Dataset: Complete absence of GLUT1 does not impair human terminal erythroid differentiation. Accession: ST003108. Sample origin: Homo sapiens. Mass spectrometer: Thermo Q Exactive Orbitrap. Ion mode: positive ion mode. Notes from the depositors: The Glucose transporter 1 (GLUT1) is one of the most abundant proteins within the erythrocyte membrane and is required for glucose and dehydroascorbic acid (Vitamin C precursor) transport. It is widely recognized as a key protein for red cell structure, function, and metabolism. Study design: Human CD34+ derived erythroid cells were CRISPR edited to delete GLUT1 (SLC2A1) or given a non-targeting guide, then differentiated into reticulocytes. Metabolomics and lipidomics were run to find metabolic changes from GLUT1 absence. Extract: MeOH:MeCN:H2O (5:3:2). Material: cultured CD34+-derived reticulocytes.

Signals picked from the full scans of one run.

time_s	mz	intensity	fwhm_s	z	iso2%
110	225.0425	1.4e5	2	-	-
110	68.9943	1.4e5	14	-	-
110	90.0090	1.2e5	7	-	-
110	88.5097	1.2e5	15	-	-
110	89.0089	1.0e5	8	-	-
110	133.0135	1.0e5	2	-	-
110	140.9511	8.2e4	10	-	-
110	202.2163	7.8e4	1	-	-
110	91.0092	6.5e4	6	-	-
110	145.9543	6.1e4	8	-	-
110	339.1409	6.0e4	2	-	-
110	227.1639	5.9e4	4	-	-
110	169.0345	5.5e4	2	-	-
110	291.1948	4.9e4	5	-	-
110	334.1853	4.3e4	2	-	-
110	180.9896	4.0e4	12	-	-
110	181.1221	3.9e4	13	-	-
110	396.2501	3.6e4	3	-	-
110	128.9630	3.2e4	7	-	-
110	119.9572	2.8e4	6	-	-
110	299.1480	2.7e4	2	-	-
110	554.1751	2.3e4	7	-	-
110	296.1460	2.2e4	4	-	-
110	92.0069	2.2e4	3	-	-
111	191.0706	2.8e5	2	-	-
111	111.5222	2.7e5	8	-	-
111	109.5219	2.0e5	10	-	-
111	174.0399	1.9e5	2	-	-
111	138.9952	1.7e5	12	-	-
111	169.1221	1.7e5	2	-	-
111	143.9589	1.6e5	8	-	-
111	186.9808	1.6e5	8	-	-
111	192.0503	1.5e5	2	-	-
111	199.1690	1.5e5	2	-	-
111	184.0578	1.4e5	10	-	-
111	116.9721	1.4e5	9	-	-
111	111.5193	1.3e5	9	-	-
111	125.0962	1.2e5	6	-	-
111	251.1638	1.1e5	3	-	-
111	174.9532	1.1e5	12	-	-
111	98.9618	1.1e5	8	-	-
111	242.1018	1.0e5	1	-	-
111	168.0548	1.0e5	2	-	-
111	133.9301	9.7e4	8	-	-
111	153.0909	8.7e4	7	-	-
111	176.9524	7.9e4	8	-	-
111	75.0269	7.6e4	2	-	-
111	345.2266	7.2e4	3	-	-
111	100.0144	6.5e4	10	-	-
111	202.1799	6.2e4	4	-	-
111	193.0831	5.9e4	2	-	-
111	239.1627	5.4e4	6	-	-
111	209.1534	5.4e4	12	-	-
111	165.0910	4.8e4	9	-	-
111	140.9616	4.0e4	7	-	-
111	181.9880	3.8e4	9	-	-
111	234.0970	3.5e4	14	-	-
111	142.9910	3.2e4	8	-	-
111	135.9255	3.1e4	9	-	-
111	240.1091	3.1e4	12	-	-
111	167.9983	3.0e4	9	-	-
111	135.0028	2.9e4	14	-	-
111	124.9645	2.8e4	7	-	-
111	124.9564	2.4e4	9	-	-
111	199.0966	2.1e4	5	-	-
111	188.9783	2.0e4	5	-	-
111	502.2921	1.9e4	3	-	-
111	110.5220	2.8e5	7	-	-
111	315.2637	2.1e5	1	-	-
111	240.0862	2.0e5	2	-	-
111	174.9566	1.9e5	8	-	-
111	158.9859	1.6e5	7	-	-
111	184.0966	1.2e5	2	-	-
111	182.9617	1.1e5	15	-	-
111	181.0142	1.0e5	7	-	-
111	152.9948	9.0e4	10	-	-
111	337.2453	8.6e4	2	-	-
111	152.0705	8.6e4	2	-	-
111	140.9955	8.1e4	8	-	-
111	200.9954	6.9e4	12	-	-
111	143.9808	6.6e4	8	-	-
111	121.1014	6.4e4	12	-	-
111	130.5216	5.1e4	10	-	-
111	195.9932	5.1e4	11	-	-
111	153.9932	4.9e4	7	-	-
111	213.9826	4.7e4	10	-	-
111	125.9723	3.4e4	7	-	-
111	178.9492	3.3e4	8	-	-
111	209.0126	3.3e4	8	-	-
111	265.1411	3.2e4	8	-	-
111	196.0165	3.2e4	10	-	-
111	215.9836	3.1e4	7	-	-
111	274.1642	3.1e4	2	-	-
111	223.1327	3.0e4	11	-	-
111	302.1958	2.8e4	3	-	-
111	226.0116	2.5e4	6	-	-
111	90.0919	2.3e4	15	-	-
111	140.9854	2.0e4	8	-	-
111	528.2363	2.3e5	2	-	-
111	223.9880	2.2e5	14	-	-
